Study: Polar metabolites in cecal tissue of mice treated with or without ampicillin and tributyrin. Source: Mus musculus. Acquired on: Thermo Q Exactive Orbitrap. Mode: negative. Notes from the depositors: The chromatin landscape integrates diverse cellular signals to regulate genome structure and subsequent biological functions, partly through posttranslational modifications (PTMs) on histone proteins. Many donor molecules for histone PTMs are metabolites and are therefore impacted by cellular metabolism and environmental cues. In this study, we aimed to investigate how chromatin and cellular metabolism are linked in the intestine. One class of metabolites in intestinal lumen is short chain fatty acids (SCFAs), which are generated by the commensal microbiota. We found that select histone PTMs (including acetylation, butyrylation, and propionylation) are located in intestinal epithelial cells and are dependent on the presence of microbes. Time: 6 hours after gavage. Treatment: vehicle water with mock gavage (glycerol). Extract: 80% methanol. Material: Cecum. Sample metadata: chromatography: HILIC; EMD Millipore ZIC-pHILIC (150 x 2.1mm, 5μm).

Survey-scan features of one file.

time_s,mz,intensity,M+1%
598,403.306,5.6e4,-
598,165.040,5.2e4,-
600,283.078,1.8e5,-
602,89.052,3.9e5,-
602,289.037,2.6e5,-
602,121.052,2.1e5,-
602,136.051,1.7e5,-
602,157.052,1.6e5,-
602,171.067,1.6e5,-
602,133.052,1.4e5,-
602,194.997,1.2e5,-
602,150.067,1.0e5,-
602,149.047,8.0e4,-
602,105.046,7.5e4,-
602,114.936,7.3e4,-
602,175.062,6.8e4,-
602,164.046,5.0e4,-
604,159.068,1.2e5,-
604,181.050,1.2e5,-
604,186.078,1.0e5,-
604,88.916,9.2e4,-
604,92.032,5.2e4,-
606,88.998,2.6e5,-
606,285.094,1.7e5,-
606,89.133,7.6e4,-
606,88.969,6.5e4,-
606,266.088,5.6e4,-
606,143.035,4.8e4,-
608,60.977,7.6e4,-
608,123.902,6.9e4,-
608,56.996,5.5e4,-
608,167.035,5.3e4,-
610,73.018,5.1e5,-
610,88.997,4.2e5,-
610,222.098,2.0e5,-
610,320.115,9.0e4,-
610,164.072,7.2e4,-
610,172.098,4.8e4,-
611,160.061,4.0e5,-
611,256.086,3.0e5,-
611,115.021,2.4e5,-
611,68.014,1.7e5,-
611,89.079,1.1e5,-
611,89.047,9.2e4,-
611,288.041,8.7e4,-
611,128.960,7.3e4,-
611,89.002,4.8e4,-
612,461.208,6.5e4,-
613,71.014,4.6e5,-
613,84.991,1.3e5,-
615,114.024,6.8e4,-
615,133.031,5.2e4,-
617,89.052,4.5e5,-
617,96.970,1.1e5,-
617,88.970,1.1e5,-
617,114.936,7.9e4,-
617,89.133,7.0e4,-
619,88.997,4.1e5,-
619,242.078,3.2e5,-
619,283.069,1.4e5,-
619,288.084,8.2e4,-
619,60.977,7.1e4,-
619,89.002,6.0e4,-
619,167.035,5.7e4,-
621,150.023,1.5e5,-
623,73.019,3.5e5,-
623,61.008,9.8e4,-
623,149.047,6.6e4,-
623,505.136,6.3e4,29
623,461.094,6.0e4,18
625,88.997,2.9e5,-
625,175.025,9.4e4,-
625,88.916,5.7e4,-
625,444.181,5.0e4,-
627,154.087,5.2e4,-
629,391.064,5.9e4,-
631,243.062,4.8e5,-
631,191.002,3.3e5,-
631,250.039,1.1e5,-
631,135.031,7.9e4,-
631,315.127,6.3e4,-
631,217.035,6.1e4,-
631,129.014,5.0e4,-
633,154.058,4.2e5,-
633,132.057,2.9e5,-
633,92.025,1.7e5,-
633,121.052,1.4e5,-
633,215.129,1.3e5,-
633,148.052,1.3e5,-
633,65.014,1.2e5,-
633,122.036,1.1e5,-
633,130.041,1.0e5,-
633,157.052,1.0e5,-
633,107.025,1.0e5,-
633,90.010,9.7e4,-
633,124.052,9.6e4,-
633,171.067,9.4e4,-
633,133.051,9.3e4,-
633,154.051,9.1e4,-
633,100.040,8.4e4,-
633,220.018,5.1e4,-
634,173.045,8.2e4,-
634,150.040,7.3e4,-
634,351.071,4.9e4,-
636,94.981,5.0e5,-
636,59.014,4.5e5,-
636,89.052,1.0e5,-
636,61.008,7.0e4,-
636,343.035,6.3e4,-
636,148.033,5.7e4,-
636,214.022,5.2e4,-
638,247.014,6.2e4,-
638,227.023,5.6e4,-
638,174.077,5.2e4,-
640,172.061,2.4e5,10
640,73.019,1.9e5,-
640,269.139,1.5e5,18
640,294.993,7.2e4,-
640,135.045,6.3e4,-
640,116.929,5.2e4,-
642,152.023,3.2e5,-
642,325.041,2.4e5,-
642,163.025,1.5e5,-
642,217.083,1.0e5,-
642,303.059,8.5e4,-
642,60.977,6.4e4,-
642,133.052,5.8e4,-
642,164.072,5.5e4,-
644,209.030,1.7e5,-
644,108.020,1.4e5,-
644,65.998,7.9e4,-
644,341.015,7.4e4,-
644,135.030,7.1e4,-
644,159.067,6.6e4,-
644,150.067,6.2e4,-
646,165.040,6.0e4,-
646,495.171,6.5e4,25
648,128.072,6.1e4,-
648,226.996,5.1e4,-
648,717.318,5.1e4,37
650,151.040,3.0e5,10
650,336.072,1.3e5,18
650,229.072,6.8e4,-
650,135.031,6.3e4,-
652,274.112,1.7e5,-
652,330.114,1.5e5,43
652,107.050,8.2e4,-
652,61.009,4.8e4,-
658,170.021,1.1e5,-
658,635.273,1.9e5,36
660,188.093,1.1e5,-
660,146.046,1.0e5,-
660,103.999,8.9e4,-
661,159.030,2.8e5,-
661,311.115,2.2e5,11
661,116.035,1.8e5,-
661,310.119,6.6e4,-
661,153.998,5.0e4,-
663,197.067,1.5e5,-
665,122.086,3.2e5,-
665,169.098,2.5e5,10
665,115.040,2.5e5,-
665,263.161,1.4e5,-
665,220.083,1.2e5,-
665,135.012,8.3e4,-
665,266.088,7.7e4,-
665,266.124,5.1e4,-
667,119.035,3.6e5,-
667,190.036,3.0e5,7
667,120.070,2.4e5,-
667,73.019,1.4e5,-
667,113.024,9.5e4,-
667,130.014,7.4e4,-
667,288.072,6.4e4,-
667,140.035,5.9e4,-
667,124.040,5.8e4,-
667,251.097,5.6e4,-
669,281.108,3.8e5,11
669,263.097,3.3e5,12
669,116.035,3.1e5,4
669,59.014,1.4e5,-
669,149.045,1.3e5,-
669,74.025,1.1e5,-
669,233.087,6.4e4,-
669,134.028,6.0e4,-
671,160.061,1.1e5,-
671,196.028,5.9e4,-
671,85.004,4.9e4,-
673,360.127,6.1e4,-
673,187.942,5.1e4,-
675,163.061,3.5e5,-
675,239.067,1.4e5,12
675,231.932,1.3e5,-
675,634.302,6.0e4,29
677,184.073,3.5e5,-
677,183.030,1.4e5,10
677,226.036,1.4e5,11
677,287.150,9.6e4,21
677,145.052,9.5e4,-
677,239.077,7.3e4,-
